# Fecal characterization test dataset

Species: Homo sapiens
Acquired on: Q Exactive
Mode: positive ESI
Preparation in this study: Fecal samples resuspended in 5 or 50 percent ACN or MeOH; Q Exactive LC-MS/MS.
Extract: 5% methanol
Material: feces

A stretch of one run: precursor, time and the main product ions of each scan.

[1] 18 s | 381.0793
70.065:2 72.081:2 98.975:2 110.071:3 150.977:2 154.084:2 173.029:2 189.007:2 204.018:3 232.117:2 290.025:2 297.147:2 335.064:2 381.079:100

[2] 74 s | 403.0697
72.081:4 86.097:1 159.077:1 203.001:1 221.012:22 239.023:100 240.027:4 257.033:40 258.036:2 262.038:2 367.052:2 385.059:6 403.070:4

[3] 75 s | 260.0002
70.065:1 84.081:3 86.096:2 100.076:6 111.091:2 120.081:1 130.087:1 142.032:6 218.974:1 236.984:100 237.987:5 254.995:47 255.997:2 260.000:15

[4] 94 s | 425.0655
70.065:9 192.033:31 210.044:97 219.144:7 224.029:29 228.054:29 236.024:59 238.038:13 254.033:84 264.017:46 282.028:100 381.075:9 389.175:10 425.064:12

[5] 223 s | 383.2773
72.081:6 107.085:1 119.049:1 147.044:23 214.147:2 218.118:3 220.134:1 235.145:3 237.160:3 273.160:9 301.154:100 302.158:14 365.193:3 383.277:74

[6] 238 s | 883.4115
72.081:10 137.060:20 201.054:17 250.144:12 256.060:15 267.170:5 291.065:17 298.107:13 315.133:14 323.091:100 324.094:8 422.159:11 439.186:18 617.249:8

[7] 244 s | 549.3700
69.070:46 73.900:49 84.081:74 86.096:55 95.085:100 110.072:100 120.081:64 179.103:56 332.748:55 363.251:100 406.306:93 475.446:55

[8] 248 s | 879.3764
72.081:4 117.033:1 145.028:24 177.055:100 178.057:4 201.054:4 247.144:1 248.127:4 256.061:3 291.064:7 323.091:28 411.191:5 422.158:4 439.186:19

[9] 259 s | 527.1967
107.086:3 116.071:3 185.042:13 315.051:4 316.057:3 331.081:100 332.084:9 365.267:15 393.210:23 411.220:49 429.230:35 447.243:27 509.188:5 527.203:19

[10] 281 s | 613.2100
70.065:2 72.081:6 89.060:2 93.070:2 117.034:3 145.028:35 167.070:2 177.055:100 178.059:3 378.098:6 420.141:7 437.171:17 438.174:2 463.149:1

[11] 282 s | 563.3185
70.065:3 81.070:3 86.096:3 138.053:4 188.068:6 275.137:11 309.121:4 376.200:12 422.204:35 424.189:3 519.258:100 520.260:19 545.272:4 563.315:24

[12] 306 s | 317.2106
71.086:30 81.070:20 91.054:13 93.070:12 95.085:13 105.070:19 107.086:12 117.070:12 121.101:10 133.101:19 151.112:100 161.096:10 299.199:20 317.209:67
